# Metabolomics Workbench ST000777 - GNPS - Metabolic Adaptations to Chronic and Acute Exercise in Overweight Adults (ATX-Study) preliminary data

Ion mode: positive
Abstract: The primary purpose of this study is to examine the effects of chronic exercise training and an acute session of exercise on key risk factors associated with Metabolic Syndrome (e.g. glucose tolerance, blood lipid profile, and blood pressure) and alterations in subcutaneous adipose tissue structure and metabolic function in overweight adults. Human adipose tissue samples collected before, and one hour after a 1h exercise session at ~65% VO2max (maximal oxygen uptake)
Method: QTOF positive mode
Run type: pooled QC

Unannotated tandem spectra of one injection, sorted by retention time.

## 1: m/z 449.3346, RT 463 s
masses = [59.0638,405.2373,419.3079,419.3224,449.3377];
heights = [52,2,2,1,100];

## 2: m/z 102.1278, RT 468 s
masses = [57.0743,58.0689,60.0478,60.0848,74.0990,102.1301];
heights = [1,2,27,32,2,100];

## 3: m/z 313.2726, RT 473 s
masses = [57.0722,65.0372,67.0566,85.1039,88.1104,89.0593,91.0556,127.0874,149.0225,173.1253,183.1019,184.1060,205.0834,221.1664,239.0737,239.2377,240.1492,253.2172,257.2462,268.1447,296.2217,313.2763];
heights = [3,1,1,3,1,2,30,1,48,1,3,7,17,1,4,4,5,2,6,4,2,100];

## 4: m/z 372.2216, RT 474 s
masses = [59.0598,73.0303,73.0374,89.0614,102.1285,133.0834,205.1100,327.1927,327.2125,355.1063,355.1968,372.2215];
heights = [4,3,8,12,2,21,15,17,12,37,100,91];

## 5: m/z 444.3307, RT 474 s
masses = [89.0636,121.0682,133.0885,147.0800,165.0958,185.1172,219.1769,233.1857,315.1805,371.2264,427.3018,444.3271];
heights = [4,8,15,2,13,7,6,25,54,4,78,100];

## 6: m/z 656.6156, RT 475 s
masses = [59.0614,71.0908,88.1136,224.9502,252.9817,281.0123,309.0481,325.0414,337.0758,351.1286,357.2700,367.1279,549.2846,579.3432,589.5412,591.3695,621.4109,638.5898,639.3971,639.4203,639.4560,656.6120];
heights = [3,4,31,5,13,27,76,10,20,4,9,9,59,22,8,100,47,17,6,36,17,47];

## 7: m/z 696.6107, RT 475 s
masses = [83.0863,88.1138,100.1123,102.1309,311.2950,321.2116,377.2359,397.3080,408.2610,423.3123,493.4153,577.5139,577.5488,579.5383,580.5270,581.5379,636.4764,638.6254];
heights = [3,36,13,20,74,14,5,6,3,5,3,29,4,17,4,100,6,6];

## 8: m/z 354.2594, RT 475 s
masses = [59.0530,73.0302,87.0480,88.1160,103.0780,121.0647,161.0489,199.1479,252.1719,319.2342,337.2177];
heights = [7,37,25,100,27,39,45,12,14,16,64];

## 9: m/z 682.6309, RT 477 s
masses = [88.0766,88.1132,440.2200,444.2626,496.2581,496.2746,497.2759,552.3305,553.3232,553.3513,608.3905,609.3894,609.4141,637.6198,665.4585,682.6300];
heights = [4,58,1,2,4,1,1,4,7,1,5,5,4,4,50,100];

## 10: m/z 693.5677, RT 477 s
masses = [59.0638,295.1942,321.2130,339.2839,351.2240,377.2334,573.4384,573.4648,576.5662,578.5222,633.4764];
heights = [4,17,71,2,3,16,5,2,4,4,100];

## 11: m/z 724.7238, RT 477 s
masses = [88.1127,89.1182,104.1038,109.1026,245.2330,339.2870,361.2750,364.2607,407.3133,409.3335,425.3270,451.3326,465.3706,519.4537,549.4966,575.4950,575.5106,577.5167,577.5443,603.5326,603.5608,618.5178,664.4577,724.7302];
heights = [36,9,4,3,4,12,10,11,40,31,33,12,3,6,15,41,28,49,9,81,16,10,54,100];

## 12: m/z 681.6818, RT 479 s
masses = [59.0631,88.1139,311.2960,382.3206,410.3246,440.1987,495.2585,496.2642,551.3126,551.3490,552.2969,552.3292,599.4896,603.5486,607.3759,608.3876,621.4985,648.4552,663.4448,664.4575,681.6855];
heights = [5,3,2,2,1,3,9,13,2,2,1,25,11,3,3,27,3,2,2,100,4];

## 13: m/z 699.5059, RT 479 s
masses = [301.2089,426.3194,551.5230,561.4014,579.5259,592.3732,601.5083,601.5634,617.4877,617.5102,639.1602,699.4957];
heights = [1,1,3,3,24,1,19,3,1,17,3,100];

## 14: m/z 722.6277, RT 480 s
masses = [59.0627,88.0745,88.1136,100.1142,101.1139,102.1288,184.0692,321.2113,339.2865,369.2550,423.3186,452.2213,467.3927,491.4067,495.4235,519.4402,579.5221,580.5368,581.5087,581.5380,603.5294,603.5575,607.5434,607.5658,659.4583,659.4833,659.5173,663.4640,705.4614,705.5241,722.6299];
heights = [1,1,26,2,1,2,1,7,3,1,2,1,1,3,1,6,2,1,1,6,2,1,3,8,1,1,1,2,1,1,100];

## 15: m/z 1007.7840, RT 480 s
masses = [413.2641,617.5125,617.5602,617.5958,903.5385,947.6676,1007.7742];
heights = [69,100,5,5,2,3,80];

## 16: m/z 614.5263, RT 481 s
masses = [100.1117,109.0965,137.1336,240.2455,313.2706,314.2772,315.2726,315.2850,327.2446,339.2902,340.2874,340.3000,341.2750,341.2830,341.2976,355.0631,355.2803,369.0736,369.2984,397.3379,453.3891,509.4387,509.4711,532.3293,563.3399,577.5146,578.5228,579.3884,579.5210,579.5730,597.3859,597.5349,612.5895,614.5263];
heights = [2,1,1,2,5,11,2,5,2,6,10,4,4,2,6,2,11,3,7,1,3,2,8,3,5,5,13,3,100,1,1,6,2,16];

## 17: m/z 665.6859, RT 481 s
masses = [88.1132,123.1144,203.1785,205.1845,287.2390,288.2379,290.2520,327.2284,337.2694,339.2959,340.2990,341.3056,342.3081,343.3146,344.3047,344.3223,361.2749,362.2750,363.2748,365.2697,366.2847,366.2964,367.2875,367.3145,368.3188,526.4670,578.5734,592.5094,603.5307,608.3821,609.3857,628.5236,630.5462,648.4827,648.5582,665.6813];
heights = [42,8,16,13,12,28,10,9,9,26,8,36,76,92,7,17,17,21,15,8,10,9,8,14,15,18,21,58,23,12,42,8,100,10,95,57];

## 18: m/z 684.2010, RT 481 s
masses = [147.0633,207.0324,221.0834,223.0645,266.9987,281.0477,295.1023,324.9900,341.0186,355.0678,400.9827,427.7280,429.0883,489.0517,651.1359,682.0240,684.2001];
heights = [2,3,4,1,2,3,1,2,17,10,2,1,21,1,1,1,100];

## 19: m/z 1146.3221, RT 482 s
masses = [221.0857,266.9971,281.0534,297.0908,341.0103,355.0700,355.0953,371.1013,371.1218,415.0422,429.0894,445.1004,445.1155,503.0996,503.1155,519.1370,577.1355,651.1524,1111.2953,1146.3262];
heights = [1,5,6,1,6,15,1,14,1,1,16,2,7,4,3,3,1,2,12,100];

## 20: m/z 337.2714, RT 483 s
masses = [59.0619,81.0727,208.1412,216.9550,279.0944,337.2711];
heights = [8,5,18,7,8,100];

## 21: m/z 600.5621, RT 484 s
masses = [89.0603,133.0852,177.1128,221.1474,265.1652,299.2588,313.2723,327.2879,341.3025,383.3087,383.3298,414.2768,415.2339,415.2562,439.3699,550.6021,550.6245,565.5190,583.4345,583.4557,598.5314,600.5664];
heights = [1,3,3,1,2,3,6,7,3,3,1,1,2,7,3,1,2,30,2,1,1,100];

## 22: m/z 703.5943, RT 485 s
masses = [59.0635,184.0698,312.2443,383.3176,439.2918,520.4238,598.4761,643.4064,643.5090,643.5650];
heights = [65,100,21,16,34,27,95,20,81,41];

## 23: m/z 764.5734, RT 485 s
masses = [102.1297,155.1107,184.0727,185.0682,185.0794,327.2833,340.2913,465.3519,467.3707,491.3654,493.3928,549.4838,575.4990,579.5292,581.4725,617.1829,746.5265];
heights = [3,2,8,1,2,2,2,4,17,32,6,3,28,100,1,2,2];

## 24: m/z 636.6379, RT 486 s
masses = [59.0628,88.1159,339.2858,554.4474,601.5060,601.5302,618.5740,619.4396,636.6423];
heights = [18,3,19,7,3,8,2,4,100];

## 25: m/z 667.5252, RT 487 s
masses = [59.0627,88.1162,311.2926,312.3015,312.3145,435.3473,667.5326];
heights = [1,1,13,5,2,1,100];

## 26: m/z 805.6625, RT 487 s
masses = [59.0632,143.1535,184.0719,185.0719,186.0756,413.2672,414.2697,415.2710,508.4054,531.4061,534.4121,575.5003,576.4804,588.4589,588.4861,644.5339,667.4658,718.5668,743.4967,745.5062,745.5320,745.5629,788.6216,788.6632,805.6743];
heights = [7,14,2,1,3,21,38,40,2,7,2,6,5,4,4,5,1,6,3,9,6,4,4,3,100];

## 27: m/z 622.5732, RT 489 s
masses = [71.0884,107.0875,121.1016,337.2744,339.2777,339.2965,364.2975,577.4828,587.5361,604.5406,604.5858,604.6022,605.5361,605.5595];
heights = [3,1,3,56,6,2,4,15,100,3,10,5,37,30];

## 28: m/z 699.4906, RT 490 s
masses = [88.1118,579.5367,601.5200,639.1512,697.2527,699.4899];
heights = [3,16,19,2,2,100];

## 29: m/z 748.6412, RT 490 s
masses = [88.0746,88.1128,102.1256,184.0711,547.4594,607.5455,607.5720,688.4915,731.4508,748.6415];
heights = [1,25,1,5,4,1,10,1,3,100];

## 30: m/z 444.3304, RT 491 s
masses = [57.0704,73.0323,89.0595,100.0383,102.1269,121.0644,133.0838,163.1141,165.0879,185.1115,209.1161,233.1871,277.2465,315.1787,399.2232,427.3098,427.3387,427.3728,444.3278];
heights = [4,1,1,4,7,3,7,2,17,5,21,15,4,67,10,100,8,18,94];
